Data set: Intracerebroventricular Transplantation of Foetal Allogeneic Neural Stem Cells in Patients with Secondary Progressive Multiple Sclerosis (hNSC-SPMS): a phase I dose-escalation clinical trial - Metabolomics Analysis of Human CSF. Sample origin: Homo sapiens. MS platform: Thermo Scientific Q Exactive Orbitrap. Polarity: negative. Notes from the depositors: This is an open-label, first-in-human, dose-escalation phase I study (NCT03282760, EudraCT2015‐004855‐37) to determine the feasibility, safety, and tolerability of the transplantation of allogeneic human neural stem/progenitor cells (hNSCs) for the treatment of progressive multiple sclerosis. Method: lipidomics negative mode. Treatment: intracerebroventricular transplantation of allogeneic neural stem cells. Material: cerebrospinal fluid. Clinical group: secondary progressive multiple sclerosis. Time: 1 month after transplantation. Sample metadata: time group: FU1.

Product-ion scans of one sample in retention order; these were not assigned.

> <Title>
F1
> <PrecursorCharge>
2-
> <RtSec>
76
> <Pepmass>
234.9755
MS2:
(54.381 31)
(54.437 26)
(54.936 28)
(54.986 36)
(56.137 27)
(56.301 23)
(59.012 999)
(61.318 27)
(62.807 28)
(135.344 45)
(203.906 32)
(207.952 98)
//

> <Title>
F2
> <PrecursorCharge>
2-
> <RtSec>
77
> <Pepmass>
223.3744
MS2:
(74.989 999)
(93.000 542)
(149.008 711)
(206.996 332)
(207.997 104)
(241.039 304)
//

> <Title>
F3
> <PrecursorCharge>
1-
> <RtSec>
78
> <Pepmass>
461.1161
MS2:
(52.915 33)
(69.958 35)
(89.041 860)
(281.016 282)
(282.996 97)
(339.003 135)
(355.036 55)
(371.066 999)
(371.104 36)
(445.085 92)
//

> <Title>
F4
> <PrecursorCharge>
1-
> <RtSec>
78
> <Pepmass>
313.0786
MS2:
(74.989 92)
(77.682 46)
(77.849 38)
(91.021 999)
(93.000 160)
(146.582 37)
(154.385 44)
(157.603 47)
//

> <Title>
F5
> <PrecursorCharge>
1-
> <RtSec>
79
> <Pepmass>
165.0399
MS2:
(74.989 58)
(91.021 38)
(93.000 63)
(138.055 12)
(149.008 999)
(152.969 11)
(165.040 157)
//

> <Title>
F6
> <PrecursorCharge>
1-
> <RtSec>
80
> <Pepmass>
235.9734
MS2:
(59.012 999)
(60.015 38)
(75.900 25)
(117.107 25)
(120.043 27)
(139.052 28)
(158.986 28)
(191.984 72)
(208.949 47)
//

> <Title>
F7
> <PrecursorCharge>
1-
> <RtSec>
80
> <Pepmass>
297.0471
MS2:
(107.900 54)
(149.009 709)
(201.242 54)
(247.288 55)
(264.985 323)
(281.015 141)
(297.047 999)
//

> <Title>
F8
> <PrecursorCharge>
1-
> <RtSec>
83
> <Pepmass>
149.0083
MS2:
(65.013 115)
(65.997 56)
(66.034 35)
(67.029 51)
(74.989 50)
(78.098 37)
(91.029 65)
(93.000 102)
(102.872 39)
(104.049 37)
(131.060 49)
(144.913 40)
(149.008 999)
//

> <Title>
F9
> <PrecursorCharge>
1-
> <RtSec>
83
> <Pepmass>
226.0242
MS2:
(54.071 11)
(74.989 16)
(75.989 19)
(93.000 22)
(151.005 18)
(179.101 14)
(209.976 19)
(226.026 999)
//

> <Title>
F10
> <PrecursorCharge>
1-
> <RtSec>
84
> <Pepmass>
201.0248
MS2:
(59.012 999)
(157.034 49)
(159.014 48)
(201.025 119)
//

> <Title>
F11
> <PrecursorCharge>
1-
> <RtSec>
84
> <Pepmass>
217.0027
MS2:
(59.012 999)
(69.085 13)
(75.086 13)
(132.982 20)
(174.992 440)
(217.002 139)
//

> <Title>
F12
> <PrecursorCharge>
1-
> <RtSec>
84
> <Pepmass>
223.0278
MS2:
(74.989 55)
(93.000 27)
(149.008 42)
(206.997 25)
(223.028 999)
//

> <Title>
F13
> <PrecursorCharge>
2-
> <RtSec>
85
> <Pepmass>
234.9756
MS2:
(52.748 28)
(59.012 999)
(60.459 24)
(61.114 30)
(125.400 34)
(131.693 33)
(207.953 50)
//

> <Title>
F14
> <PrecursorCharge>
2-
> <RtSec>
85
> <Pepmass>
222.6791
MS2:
(59.966 127)
(74.989 999)
(93.000 475)
(149.008 797)
(206.996 476)
(241.039 311)
//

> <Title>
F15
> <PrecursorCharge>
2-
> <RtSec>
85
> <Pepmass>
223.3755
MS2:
(74.989 999)
(92.152 89)
(93.000 473)
(149.009 609)
(206.998 417)
(207.997 85)
(223.375 103)
(241.038 228)
//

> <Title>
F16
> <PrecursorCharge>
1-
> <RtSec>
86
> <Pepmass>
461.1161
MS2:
(56.048 28)
(56.892 31)
(89.041 809)
(188.777 42)
(281.016 283)
(339.004 126)
(355.034 71)
(357.014 53)
(371.066 999)
(383.889 41)
(445.087 69)
//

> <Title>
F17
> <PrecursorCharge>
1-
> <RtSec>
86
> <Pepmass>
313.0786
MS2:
(51.923 36)
(56.019 29)
(74.989 67)
(91.021 999)
(93.000 141)
(223.029 235)
//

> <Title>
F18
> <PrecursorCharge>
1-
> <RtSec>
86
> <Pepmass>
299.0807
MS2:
(59.012 999)
(87.076 13)
(149.008 174)
(150.988 54)
(151.005 16)
(167.020 50)
(188.882 15)
(217.003 21)
(223.028 38)
(239.060 126)
(266.962 34)
(282.995 253)
//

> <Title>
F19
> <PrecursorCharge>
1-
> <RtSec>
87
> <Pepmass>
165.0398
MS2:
(74.989 58)
(91.021 37)
(93.000 71)
(148.815 13)
(149.008 999)
(150.010 14)
(165.040 158)
//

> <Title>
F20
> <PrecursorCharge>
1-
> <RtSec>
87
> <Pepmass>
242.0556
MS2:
(74.989 22)
(91.021 54)
(92.020 27)
(93.000 12)
(93.018 33)
(149.008 15)
(150.008 22)
(151.005 22)
(209.993 13)
(224.028 394)
(225.025 101)
(226.026 999)
//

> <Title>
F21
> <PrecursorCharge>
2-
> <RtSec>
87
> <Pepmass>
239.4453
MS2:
(74.989 38)
(91.021 128)
(93.000 16)
(149.008 60)
(167.019 10)
(206.996 11)
(223.028 999)
(224.028 189)
(241.039 16)
//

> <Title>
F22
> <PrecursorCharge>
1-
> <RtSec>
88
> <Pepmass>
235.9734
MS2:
(57.912 20)
(59.012 999)
(62.957 26)
(191.984 59)
(208.950 60)
//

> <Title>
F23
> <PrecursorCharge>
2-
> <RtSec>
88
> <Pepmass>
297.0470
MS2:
(74.989 66)
(80.199 47)
(104.851 49)
(148.940 42)
(149.008 751)
(223.028 45)
(264.984 516)
(271.076 46)
(281.017 314)
(282.995 84)
(297.047 999)
(299.026 553)
(301.007 79)
(315.056 292)
//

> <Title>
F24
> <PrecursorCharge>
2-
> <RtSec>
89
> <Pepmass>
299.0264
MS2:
(58.178 20)
(59.012 999)
(77.279 21)
(122.473 20)
(149.008 146)
(150.988 52)
(167.019 37)
(223.028 70)
(239.059 121)
(264.277 20)
(266.985 35)
(282.995 259)
(301.006 56)
(317.056 29)
//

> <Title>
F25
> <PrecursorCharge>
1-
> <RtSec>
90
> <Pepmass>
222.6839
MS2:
(74.989 999)
(93.000 439)
(149.009 602)
(206.997 342)
//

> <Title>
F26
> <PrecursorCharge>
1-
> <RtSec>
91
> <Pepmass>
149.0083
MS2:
(65.013 58)
(65.997 53)
(74.989 31)
(93.000 96)
(149.008 999)
//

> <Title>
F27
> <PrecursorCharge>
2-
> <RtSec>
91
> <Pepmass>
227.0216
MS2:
(53.055 43)
(56.832 46)
(61.029 43)
(71.641 49)
(79.987 45)
(82.216 43)
(89.551 50)
(100.366 48)
(128.268 47)
(177.431 51)
(179.965 60)
(227.023 999)
//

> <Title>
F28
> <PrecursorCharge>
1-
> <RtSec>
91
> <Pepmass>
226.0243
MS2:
(50.947 13)
(72.948 12)
(74.989 24)
(76.986 18)
(93.999 14)
(94.996 16)
(150.007 17)
(180.920 14)
(209.995 23)
(226.026 999)
//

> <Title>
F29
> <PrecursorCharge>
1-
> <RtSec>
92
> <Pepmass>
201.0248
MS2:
(58.964 12)
(59.012 999)
(59.059 14)
(157.035 50)
(159.014 57)
(201.025 131)
//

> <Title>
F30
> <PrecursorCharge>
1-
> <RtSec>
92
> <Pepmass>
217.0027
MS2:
(50.015 13)
(53.028 12)
(59.012 999)
(132.980 21)
(174.992 450)
(217.003 160)
//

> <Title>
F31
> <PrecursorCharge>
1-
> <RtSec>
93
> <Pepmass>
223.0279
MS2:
(74.989 56)
(93.000 19)
(149.009 26)
(206.996 28)
(210.046 5)
(223.028 999)
//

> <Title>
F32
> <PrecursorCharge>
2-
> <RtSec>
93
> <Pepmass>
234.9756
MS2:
(59.012 999)
(65.013 28)
(67.645 26)
(78.243 31)
(79.100 30)
(112.019 27)
(131.972 41)
(132.993 28)
(190.851 32)
(207.951 49)
//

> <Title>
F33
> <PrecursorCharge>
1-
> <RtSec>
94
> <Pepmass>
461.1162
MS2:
(66.054 35)
(70.997 30)
(89.041 760)
(240.274 37)
(281.016 252)
(282.996 69)
(339.004 128)
(355.035 74)
(371.066 999)
(445.084 60)
//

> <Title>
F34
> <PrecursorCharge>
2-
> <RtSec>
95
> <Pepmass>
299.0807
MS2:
(59.012 999)
(85.437 28)
(104.698 28)
(117.954 30)
(149.008 156)
(150.988 87)
(167.019 60)
(183.454 32)
(212.770 30)
(219.520 32)
(239.060 127)
(266.963 67)
(282.995 772)
(301.006 188)
//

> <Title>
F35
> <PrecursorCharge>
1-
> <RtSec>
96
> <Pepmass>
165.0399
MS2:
(74.989 50)
(91.020 42)
(93.000 72)
(149.008 999)
(150.008 10)
(165.040 172)
//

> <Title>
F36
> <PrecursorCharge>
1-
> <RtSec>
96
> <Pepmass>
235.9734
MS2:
(58.028 22)
(59.012 999)
(109.845 24)
(112.063 26)
(136.049 23)
(191.983 70)
(208.949 36)
(216.070 23)
//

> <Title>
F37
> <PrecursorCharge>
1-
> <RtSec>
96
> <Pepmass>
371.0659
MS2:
(89.042 230)
(136.028 29)
(149.009 400)
(190.852 37)
(214.119 29)
(223.028 999)
(226.067 40)
(241.038 39)
//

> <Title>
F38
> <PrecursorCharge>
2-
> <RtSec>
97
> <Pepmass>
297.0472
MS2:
(65.631 88)
(115.627 97)
(137.562 101)
(141.116 108)
(149.009 571)
(160.934 87)
(264.985 351)
(281.016 262)
(297.048 999)
(299.027 602)
(315.059 224)
//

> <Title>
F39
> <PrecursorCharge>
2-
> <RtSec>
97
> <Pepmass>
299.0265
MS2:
(57.215 20)
(59.012 999)
(149.009 171)
(150.988 55)
(167.019 45)
(179.322 22)
(179.922 19)
(223.028 21)
(239.059 122)
(266.964 62)
(270.593 19)
(282.995 344)
(299.025 128)
(301.005 98)
//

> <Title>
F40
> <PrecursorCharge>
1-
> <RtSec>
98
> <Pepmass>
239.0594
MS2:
(74.989 28)
(91.021 98)
(93.000 20)
(149.008 374)
(167.019 54)
(223.028 999)
(239.059 81)
//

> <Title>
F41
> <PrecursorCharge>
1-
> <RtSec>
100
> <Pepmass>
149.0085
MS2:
(57.070 17)
(62.905 24)
(65.013 61)
(65.997 36)
(74.989 55)
(77.036 24)
(78.980 26)
(91.029 34)
(93.000 55)
(149.009 999)
//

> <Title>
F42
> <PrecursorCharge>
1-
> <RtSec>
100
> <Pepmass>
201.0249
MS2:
(59.012 999)
(157.035 60)
(159.014 61)
(201.025 127)
//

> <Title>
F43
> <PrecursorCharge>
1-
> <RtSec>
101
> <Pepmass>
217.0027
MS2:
(52.971 11)
(59.012 999)
(118.890 14)
(132.981 20)
(174.992 427)
(217.002 162)
//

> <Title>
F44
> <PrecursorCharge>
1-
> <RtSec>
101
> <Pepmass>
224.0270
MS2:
(74.989 32)
(75.989 11)
(93.000 30)
(93.999 13)
(149.009 14)
(150.008 25)
(172.878 8)
(207.997 19)
(224.028 999)
//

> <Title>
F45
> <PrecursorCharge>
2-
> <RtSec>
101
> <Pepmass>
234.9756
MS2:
(55.526 28)
(59.012 999)
(61.206 24)
(65.755 22)
(94.391 25)
(101.885 28)
(111.751 26)
(131.971 28)
(139.858 28)
(175.961 45)
(207.952 99)
//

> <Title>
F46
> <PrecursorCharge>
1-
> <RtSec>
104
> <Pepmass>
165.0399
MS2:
(74.923 10)
(74.989 43)
(91.021 41)
(93.000 71)
(138.055 13)
(149.008 999)
(150.009 25)
(165.040 157)
//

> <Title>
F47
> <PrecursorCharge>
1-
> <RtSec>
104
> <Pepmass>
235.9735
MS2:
(59.012 999)
(77.936 21)
(77.967 19)
(151.088 23)
(191.984 55)
(208.949 40)
//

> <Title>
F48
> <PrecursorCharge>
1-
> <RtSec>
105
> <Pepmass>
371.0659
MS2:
(89.041 283)
(149.008 486)
(223.028 999)
(249.808 71)
(262.820 69)
(322.713 71)
//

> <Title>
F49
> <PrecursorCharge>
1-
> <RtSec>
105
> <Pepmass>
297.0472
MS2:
(115.864 18)
(149.008 649)
(176.066 18)
(223.027 19)
(235.155 16)
(264.985 383)
(281.016 227)
(282.995 51)
(297.047 999)
//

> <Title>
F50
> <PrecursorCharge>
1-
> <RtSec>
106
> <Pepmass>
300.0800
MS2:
(59.012 999)
(60.016 85)
(134.830 44)
(148.162 39)
(149.008 48)
(150.008 83)
(161.186 42)
(240.060 174)
(283.995 279)
//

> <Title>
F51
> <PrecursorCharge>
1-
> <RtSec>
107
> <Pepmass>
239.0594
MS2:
(74.989 36)
(89.041 26)
(91.021 88)
(93.000 28)
(149.008 914)
(167.019 217)
(223.028 999)
(239.059 383)
//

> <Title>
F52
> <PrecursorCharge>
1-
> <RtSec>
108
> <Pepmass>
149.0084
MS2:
(65.013 110)
(65.997 90)
(74.989 58)
(81.008 40)
(93.000 80)
(108.044 53)
(138.045 39)
(149.008 999)
//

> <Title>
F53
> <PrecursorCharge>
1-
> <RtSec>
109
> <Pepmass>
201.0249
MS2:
(59.012 999)
(157.034 45)
(159.014 56)
(201.025 117)
//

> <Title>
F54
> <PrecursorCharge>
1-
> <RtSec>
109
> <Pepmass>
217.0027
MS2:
(59.012 999)
(91.866 13)
(129.830 14)
(132.981 38)
(174.992 373)
(204.828 16)
(217.002 177)
//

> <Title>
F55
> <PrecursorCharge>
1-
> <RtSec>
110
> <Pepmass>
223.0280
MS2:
(59.966 6)
(74.989 41)
(93.000 28)
(149.009 35)
(206.997 26)
(223.028 999)
//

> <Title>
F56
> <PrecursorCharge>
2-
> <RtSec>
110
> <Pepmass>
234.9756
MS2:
(51.485 19)
(59.012 999)
(73.605 31)
(116.775 28)
(148.938 61)
(207.951 65)
(241.377 31)
//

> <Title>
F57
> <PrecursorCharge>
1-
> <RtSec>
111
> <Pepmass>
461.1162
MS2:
(52.960 26)
(83.970 31)
(89.041 814)
(278.013 40)
(281.015 235)
(282.996 76)
(339.004 163)
(355.036 61)
(371.066 999)
(375.023 52)
(445.083 59)
(461.112 40)
//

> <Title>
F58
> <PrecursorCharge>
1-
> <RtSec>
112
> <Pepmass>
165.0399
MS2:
(74.989 43)
(91.021 39)
(93.000 62)
(138.055 11)
(149.008 999)
(150.008 17)
(165.040 154)
//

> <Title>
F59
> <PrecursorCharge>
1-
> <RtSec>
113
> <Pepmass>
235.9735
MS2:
(59.012 999)
(60.016 21)
(174.045 25)
(178.098 28)
(191.984 70)
(208.949 43)
//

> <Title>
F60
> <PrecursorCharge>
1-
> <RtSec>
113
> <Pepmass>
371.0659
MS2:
(57.040 39)
(63.910 38)
(74.990 46)
(89.042 289)
(149.009 414)
(193.780 39)
(223.028 999)
(228.003 51)
(339.001 67)
//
